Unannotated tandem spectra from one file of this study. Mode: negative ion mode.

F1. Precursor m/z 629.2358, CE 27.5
415.9717 = 4; 122.0249 = 100; 95.0496 = 3; 79.0372 = 3; 61.9883 = 3

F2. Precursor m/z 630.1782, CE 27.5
630.1829 = 5; 558.1937 = 10; 542.1978 = 18; 450.1341 = 4; 399.1451 = 7; 398.1400 = 100; 382.1081 = 3; 303.0329 = 3; 294.0780 = 9; 270.0771 = 12; 269.0701 = 4; 268.0618 = 3; 250.0875 = 4; 242.0821 = 3; 226.0882 = 8; 180.0818 = 5; 171.0453 = 4; 165.0070 = 5; 159.0452 = 3; 156.0818 = 5; 148.0407 = 3; 65.0033 = 3

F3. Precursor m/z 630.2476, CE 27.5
429.8616 = 47; 137.0250 = 100; 94.0377 = 48; 93.0350 = 76

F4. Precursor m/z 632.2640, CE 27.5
596.2161 = 16; 516.1648 = 11; 427.2452 = 11; 162.8390 = 33; 160.8424 = 100; 119.0501 = 10; 117.0699 = 11; 117.0353 = 13; 75.9643 = 9; 61.9883 = 42

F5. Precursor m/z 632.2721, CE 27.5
122.0250 = 25; 59.0139 = 100

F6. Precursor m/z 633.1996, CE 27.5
633.2002 = 100; 591.1771 = 25; 589.2095 = 56; 547.1902 = 5; 523.1263 = 31; 522.1196 = 14; 494.1260 = 12; 383.0920 = 8; 364.1295 = 7; 362.1134 = 15; 320.0939 = 10; 280.0613 = 11; 270.0773 = 62; 268.0616 = 46; 267.0533 = 10; 266.0461 = 10; 255.0676 = 13; 253.0505 = 7; 242.0819 = 24; 225.0559 = 9; 171.0453 = 8; 136.0043 = 7

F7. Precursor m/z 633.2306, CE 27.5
409.4093 = 1; 134.0136 = 1; 122.0250 = 3; 119.0505 = 2; 70.9700 = 1; 61.9884 = 100; 59.0139 = 4

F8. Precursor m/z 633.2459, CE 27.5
477.9908 = 64; 127.9294 = 60; 117.1191 = 61; 78.9590 = 100; 62.9296 = 60; 61.9883 = 78; 59.0138 = 76

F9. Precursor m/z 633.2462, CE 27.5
122.0250 = 1; 75.0088 = 100; 72.9931 = 2; 69.4128 = 1

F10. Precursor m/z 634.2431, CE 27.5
539.2462 = 3; 538.2450 = 43; 450.1897 = 1; 415.2130 = 2; 327.1605 = 2; 255.1756 = 3; 213.1651 = 2; 155.0353 = 2; 146.0247 = 1; 123.0286 = 1; 122.0250 = 100; 113.0246 = 4; 87.0452 = 15; 78.0348 = 1; 59.0139 = 4

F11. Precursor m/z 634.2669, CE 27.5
574.2488 = 3; 299.7798 = 2; 279.2314 = 2; 162.8393 = 4; 133.9037 = 2; 130.0871 = 2; 123.8639 = 2; 122.0251 = 4; 121.0296 = 18; 119.0503 = 10; 78.9591 = 3; 76.0222 = 2; 75.0559 = 2; 61.9885 = 3; 59.0139 = 100; 51.0802 = 2

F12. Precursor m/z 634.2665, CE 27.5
122.0250 = 5; 121.0298 = 2; 97.0298 = 1; 59.0139 = 100

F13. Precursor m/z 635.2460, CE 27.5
69.0766 = 1; 61.9883 = 100; 59.0138 = 1

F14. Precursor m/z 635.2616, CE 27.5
123.0285 = 1; 122.0250 = 45; 78.0351 = 2; 59.0139 = 100

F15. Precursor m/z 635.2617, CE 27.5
122.0250 = 31; 69.0525 = 1; 69.0485 = 4; 59.0139 = 100

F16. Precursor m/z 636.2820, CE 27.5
390.3263 = 91; 314.8654 = 94; 185.0946 = 97; 178.0771 = 82; 157.1077 = 84; 125.0505 = 85; 121.0295 = 100; 81.9797 = 82

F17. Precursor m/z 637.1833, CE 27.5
637.1835 = 100; 605.1565 = 32; 533.1170 = 8; 523.1299 = 7; 522.1212 = 4; 501.0935 = 17; 473.0998 = 6; 322.0722 = 17; 296.0573 = 7; 294.0773 = 3; 280.0608 = 6; 270.0773 = 19; 268.0612 = 15; 255.0665 = 5; 242.0825 = 10; 202.0146 = 4; 174.0197 = 3; 165.0072 = 3; 163.9988 = 5; 136.0038 = 4; 69.9573 = 5; 65.9984 = 6

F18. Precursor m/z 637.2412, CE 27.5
61.9884 = 100; 59.0139 = 3

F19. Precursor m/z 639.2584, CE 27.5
565.6611 = 10; 394.2271 = 10; 370.1537 = 10; 357.3487 = 11; 259.2372 = 10; 116.8831 = 10; 115.0402 = 100; 112.9576 = 8

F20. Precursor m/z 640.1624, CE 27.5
640.1637 = 18; 596.1715 = 27; 553.1863 = 6; 552.1816 = 38; 476.2798 = 5; 437.1274 = 5; 370.0850 = 6; 326.0952 = 21; 325.0870 = 11; 270.0773 = 100; 268.0637 = 5; 257.0459 = 7; 242.0822 = 37; 213.0556 = 24; 171.0452 = 20; 165.0065 = 6; 151.0270 = 5; 143.0503 = 5; 141.0712 = 7; 134.0251 = 6; 69.1030 = 13; 61.9883 = 12

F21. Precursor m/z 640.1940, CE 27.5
370.1407 = 4; 370.0928 = 2; 329.0673 = 2; 308.1413 = 6; 271.0611 = 5; 270.0492 = 5; 269.0456 = 100; 243.0660 = 2; 241.0508 = 6; 237.0922 = 14; 211.0768 = 3; 199.0402 = 3; 177.9907 = 2; 164.9830 = 33; 136.9882 = 13; 133.0295 = 1; 120.9932 = 2; 96.9931 = 4; 92.9983 = 3; 86.0247 = 2; 65.0033 = 14; 58.0410 = 1

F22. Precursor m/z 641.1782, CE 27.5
641.1777 = 30; 597.1863 = 7; 579.1776 = 15; 561.1650 = 8; 398.1399 = 36; 384.1243 = 4; 294.0775 = 3; 271.0805 = 5; 270.0773 = 100; 268.0615 = 4; 242.0826 = 47; 226.0869 = 5; 225.0561 = 10; 165.0066 = 3; 151.0282 = 5; 138.0196 = 4; 136.0040 = 4; 135.0327 = 5; 134.0249 = 5; 123.0324 = 4; 110.0249 = 4; 82.0299 = 3

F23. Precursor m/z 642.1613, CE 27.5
518.1104 = 4; 370.0928 = 2; 354.0988 = 4; 352.0831 = 6; 288.0589 = 2; 287.0565 = 49; 271.0602 = 14; 270.0771 = 2; 270.0488 = 4; 269.0458 = 100; 243.0667 = 9; 241.0506 = 6; 199.0398 = 3; 177.9908 = 2; 173.0609 = 3; 164.9831 = 46; 152.0114 = 2; 136.9881 = 17; 124.0168 = 3; 96.9931 = 5; 92.9981 = 3; 65.0033 = 19

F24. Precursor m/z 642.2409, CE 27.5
536.2574 = 5; 535.2552 = 62; 332.1952 = 5; 331.1916 = 100; 329.1764 = 2; 313.1813 = 10; 302.1864 = 1; 301.1811 = 19; 287.1649 = 2; 272.1421 = 3; 119.0507 = 2; 61.9883 = 21; 59.0139 = 2

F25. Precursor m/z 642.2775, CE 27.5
624.1702 = 2; 580.1801 = 1; 552.1841 = 1; 538.1683 = 1; 523.1269 = 4; 522.1191 = 8; 450.1346 = 7; 382.1467 = 2; 278.0827 = 1; 270.0777 = 5; 268.0615 = 1; 253.0508 = 1; 252.0440 = 2; 242.0820 = 2; 139.0042 = 1; 111.0093 = 2; 69.8835 = 1; 61.9884 = 100

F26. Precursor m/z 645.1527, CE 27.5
645.1525 = 100; 627.1406 = 28; 601.1606 = 37; 569.1360 = 14; 568.1234 = 18; 542.1518 = 25; 514.1531 = 13; 479.0888 = 15; 473.0993 = 14; 431.0881 = 58; 399.0612 = 14; 377.1244 = 26; 376.1196 = 13; 369.0889 = 18; 341.0931 = 15; 316.0865 = 19; 315.0779 = 19; 272.0965 = 14; 271.0839 = 12; 270.0769 = 21; 237.0306 = 14; 167.0356 = 15

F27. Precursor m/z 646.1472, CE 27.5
602.1577 = 9; 584.1483 = 4; 331.0724 = 100; 321.0898 = 11; 303.0776 = 6; 280.0609 = 19; 270.0772 = 97; 268.0627 = 4; 242.0825 = 49; 227.0100 = 28; 213.0563 = 4; 199.0151 = 16; 175.9990 = 7; 171.0453 = 7; 161.0357 = 5; 151.0276 = 7; 136.0043 = 5; 135.0327 = 6; 134.0249 = 5; 131.0254 = 5; 123.0329 = 5; 65.9985 = 13

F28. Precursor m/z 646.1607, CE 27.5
452.7107 = 2; 352.1115 = 2; 346.2460 = 2; 346.1194 = 2; 183.2364 = 2; 181.1975 = 2; 135.0456 = 5; 119.0501 = 4; 117.9288 = 3; 117.0348 = 2; 117.0199 = 3; 116.9288 = 100; 99.9260 = 14; 61.9883 = 4

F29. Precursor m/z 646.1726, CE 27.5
646.1730 = 7; 404.1124 = 20; 375.0849 = 6; 374.1041 = 7; 322.0716 = 8; 296.0555 = 13; 271.0612 = 100; 270.0771 = 31; 269.0454 = 33; 268.0615 = 30; 255.0658 = 15; 253.0505 = 12; 242.0821 = 11; 241.0508 = 59; 197.0608 = 28; 173.0609 = 55; 165.0072 = 6; 152.0115 = 9; 136.9881 = 39; 136.0038 = 10; 68.9982 = 10; 65.0033 = 36

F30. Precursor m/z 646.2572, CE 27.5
196.0251 = 1; 61.9884 = 100; 59.0139 = 1

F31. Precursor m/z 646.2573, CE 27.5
586.2701 = 1; 61.9884 = 100

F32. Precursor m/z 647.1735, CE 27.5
336.1242 = 28; 271.0819 = 1; 270.0766 = 5; 269.0444 = 3; 268.0627 = 2; 254.0208 = 1; 242.0834 = 2; 186.0642 = 3; 185.0608 = 100; 171.0449 = 1; 164.9836 = 1; 163.9998 = 2; 157.0657 = 2; 144.0132 = 1; 136.0042 = 2; 125.9622 = 1; 119.0502 = 2; 110.0242 = 1; 109.0172 = 22; 108.0218 = 33; 69.0623 = 7; 61.9883 = 70

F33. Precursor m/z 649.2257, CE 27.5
61.9883 = 100; 59.0139 = 1

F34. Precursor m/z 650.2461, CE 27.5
61.9884 = 100

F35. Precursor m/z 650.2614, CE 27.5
424.9262 = 2; 411.0530 = 2; 357.0581 = 2; 307.2209 = 2; 226.1517 = 2; 137.0244 = 3; 122.0249 = 23; 121.0296 = 3; 117.0458 = 2; 59.0139 = 100

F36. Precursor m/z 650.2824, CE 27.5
325.6850 = 1; 305.2904 = 1; 147.9507 = 1; 119.9469 = 2; 78.9592 = 2; 61.9884 = 100; 59.0137 = 1

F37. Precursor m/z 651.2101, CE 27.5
523.1296 = 31; 522.1208 = 42; 380.1252 = 24; 362.1161 = 5; 338.1037 = 10; 336.1367 = 8; 322.0723 = 11; 301.0327 = 3; 294.0770 = 5; 270.0777 = 100; 270.0556 = 4; 269.0452 = 7; 268.0617 = 15; 265.0869 = 5; 242.0825 = 41; 171.0444 = 4; 151.0282 = 5; 136.0046 = 8; 134.0250 = 6; 123.0331 = 4; 110.0251 = 4; 100.0203 = 4

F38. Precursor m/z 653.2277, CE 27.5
559.4871 = 7; 558.0832 = 7; 320.1036 = 7; 122.0251 = 100; 59.0139 = 20

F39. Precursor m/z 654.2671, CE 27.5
332.0633 = 3; 311.1672 = 3; 265.1481 = 10; 242.2472 = 3; 222.0776 = 6; 209.8948 = 2; 122.0251 = 51; 117.0560 = 4; 116.9289 = 2; 103.0150 = 37; 96.9604 = 8; 73.0465 = 3; 73.0415 = 2; 61.9884 = 3; 59.0139 = 100

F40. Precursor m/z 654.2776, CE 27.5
444.4805 = 2; 415.1446 = 2; 397.1372 = 4; 278.8260 = 2; 256.2376 = 3; 255.2340 = 6; 235.0839 = 2; 119.0502 = 2; 101.0248 = 3; 98.0256 = 2; 89.0245 = 3; 71.0139 = 3; 61.9884 = 100; 59.0139 = 7

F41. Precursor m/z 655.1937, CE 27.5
655.1945 = 7; 605.1561 = 2; 326.1037 = 2; 296.0567 = 13; 271.0815 = 5; 270.0773 = 100; 269.0449 = 2; 268.0622 = 2; 265.0872 = 2; 243.0858 = 2; 242.0826 = 40; 226.0875 = 3; 192.0305 = 3; 166.0146 = 2; 163.9988 = 1; 151.0278 = 5; 138.0198 = 3; 136.0044 = 2; 135.0329 = 6; 134.0249 = 5; 123.0329 = 4; 110.0246 = 3

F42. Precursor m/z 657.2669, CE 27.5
122.0252 = 2; 117.0556 = 1; 61.9884 = 100; 59.0138 = 4

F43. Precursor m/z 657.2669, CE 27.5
611.3826 = 1; 595.5263 = 1; 527.8643 = 1; 491.2296 = 2; 410.3755 = 1; 407.2077 = 2; 335.1617 = 1; 327.2177 = 1; 211.1337 = 4; 209.1185 = 4; 181.0496 = 1; 135.0463 = 2; 123.0286 = 1; 122.0249 = 100; 119.0505 = 3; 115.0398 = 1; 90.0141 = 1; 87.0453 = 2; 78.0349 = 1; 59.0139 = 2; 55.9625 = 1

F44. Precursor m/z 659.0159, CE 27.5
517.0058 = 7; 375.9956 = 2; 374.9924 = 56; 360.0161 = 2; 359.0606 = 2; 359.0150 = 34; 343.0382 = 1; 218.0067 = 2; 217.0031 = 100; 202.0271 = 1; 201.0256 = 18; 192.9588 = 12; 174.9925 = 27; 157.0352 = 2; 150.9480 = 2; 59.0138 = 65

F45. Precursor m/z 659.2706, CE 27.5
659.2711 = 100; 585.1984 = 2; 517.1349 = 4; 347.1867 = 2; 329.1761 = 7; 315.1595 = 3; 311.1648 = 3; 303.1613 = 2; 301.1439 = 2; 298.0476 = 5; 285.1499 = 10; 283.0251 = 3; 269.1183 = 3; 202.0634 = 3; 195.0300 = 5; 167.0349 = 4; 153.0197 = 5; 152.0114 = 3; 123.0453 = 3; 109.0297 = 4; 96.9602 = 60; 59.0137 = 3

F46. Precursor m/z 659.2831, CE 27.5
577.2695 = 1; 61.9884 = 100; 59.0138 = 1

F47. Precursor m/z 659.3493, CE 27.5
208.0153 = 3; 207.0122 = 100; 206.9207 = 3; 143.0504 = 15; 112.9382 = 2; 79.9573 = 5

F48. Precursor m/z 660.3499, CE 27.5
504.3104 = 3; 279.2329 = 5; 142.0206 = 1; 141.0171 = 80; 69.0742 = 5; 59.0138 = 100

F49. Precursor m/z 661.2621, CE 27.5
319.1384 = 2; 117.0557 = 1; 61.9884 = 100

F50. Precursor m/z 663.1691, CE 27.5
619.2219 = 3; 556.1815 = 1; 353.1225 = 4; 352.1193 = 100; 294.0892 = 3; 270.0766 = 1; 269.0450 = 1; 257.0820 = 3; 217.0484 = 1; 216.0430 = 27; 215.0356 = 1; 188.0484 = 2; 187.0401 = 4; 172.0532 = 8; 171.0463 = 1; 159.0453 = 2; 124.0168 = 13; 123.0091 = 1; 108.0219 = 1; 94.0298 = 2; 69.9419 = 1; 61.9883 = 36

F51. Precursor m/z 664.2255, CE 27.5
61.9883 = 100

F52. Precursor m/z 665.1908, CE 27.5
665.1909 = 25; 629.1721 = 3; 592.2393 = 1; 429.1007 = 2; 257.9831 = 1; 213.9940 = 1; 175.0612 = 4; 158.9394 = 5; 123.0285 = 1; 122.0249 = 24; 117.9290 = 2; 116.9287 = 100; 115.9209 = 10; 115.0403 = 2; 114.9495 = 3; 113.0613 = 1; 113.0245 = 3; 100.9337 = 6; 99.9259 = 18; 98.9560 = 3; 96.9604 = 5; 59.0139 = 8

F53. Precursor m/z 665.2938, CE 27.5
299.9877 = 2; 274.7138 = 2; 171.0665 = 2; 93.8655 = 2; 85.0045 = 100; 84.9512 = 65; 84.0092 = 10; 82.9542 = 11; 62.9186 = 2

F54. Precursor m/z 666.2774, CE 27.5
61.9884 = 100

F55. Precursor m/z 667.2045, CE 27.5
519.1523 = 5; 505.1382 = 5; 437.1467 = 11; 396.1201 = 24; 396.0718 = 7; 354.0984 = 15; 352.1308 = 6; 310.1090 = 8; 296.0567 = 22; 285.0402 = 7; 270.0773 = 100; 268.0621 = 5; 242.0825 = 43; 241.0503 = 5; 229.0509 = 8; 201.0555 = 5; 161.0607 = 5; 154.9988 = 9; 151.0278 = 5; 135.0330 = 6; 134.0249 = 5; 65.0033 = 5

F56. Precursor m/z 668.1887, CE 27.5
399.1404 = 2; 398.1358 = 61; 380.1239 = 2; 338.1036 = 4; 271.0613 = 8; 270.0530 = 21; 269.0456 = 100; 243.0670 = 2; 241.0506 = 7; 225.0560 = 2; 199.0403 = 3; 197.0611 = 2; 171.0451 = 2; 165.9908 = 14; 164.9830 = 38; 137.9965 = 5; 136.9883 = 13; 120.9931 = 2; 110.0011 = 15; 96.9931 = 5; 92.9982 = 3; 65.0033 = 16

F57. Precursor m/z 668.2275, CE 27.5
615.2285 = 2; 573.2325 = 3; 572.2297 = 36; 449.1950 = 4; 431.6512 = 1; 327.1600 = 3; 318.7109 = 2; 255.1751 = 4; 213.1654 = 5; 150.0557 = 2; 122.0250 = 45; 121.0297 = 100; 113.0248 = 4; 61.9883 = 2

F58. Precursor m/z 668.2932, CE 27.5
61.9884 = 100

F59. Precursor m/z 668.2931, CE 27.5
61.9883 = 100

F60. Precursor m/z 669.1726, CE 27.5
669.1716 = 11; 637.1452 = 26; 619.1329 = 5; 554.1105 = 4; 533.1241 = 5; 475.1147 = 18; 392.0790 = 5; 354.1454 = 7; 336.1353 = 4; 270.0773 = 100; 269.0450 = 9; 242.0826 = 38; 227.0714 = 7; 204.0302 = 7; 161.0248 = 5; 151.0273 = 6; 138.0196 = 4; 136.0039 = 5; 135.0453 = 5; 134.0247 = 5; 123.0324 = 4; 95.0140 = 4

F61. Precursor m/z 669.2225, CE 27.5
574.2234 = 5; 573.2240 = 25; 450.1917 = 4; 327.1599 = 3; 255.1757 = 2; 213.1651 = 3; 155.0360 = 1; 136.0406 = 1; 123.0285 = 2; 122.0250 = 100; 113.0243 = 2; 78.0349 = 3

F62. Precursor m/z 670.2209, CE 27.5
607.2253 = 2; 61.9884 = 100

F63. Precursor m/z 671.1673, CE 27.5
400.0828 = 56; 384.0887 = 33; 286.0721 = 10; 284.0565 = 8; 280.0589 = 4; 280.0256 = 21; 271.0818 = 4; 270.0773 = 100; 269.0444 = 4; 254.0461 = 5; 252.0309 = 5; 242.0824 = 32; 224.0347 = 4; 165.0071 = 5; 163.9986 = 5; 151.0276 = 6; 138.0195 = 4; 136.0042 = 8; 135.0327 = 4; 123.0325 = 4; 119.0503 = 33; 65.9986 = 6

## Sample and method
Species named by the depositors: Scutellaria barbata
Instrument: Q Exactive
Title: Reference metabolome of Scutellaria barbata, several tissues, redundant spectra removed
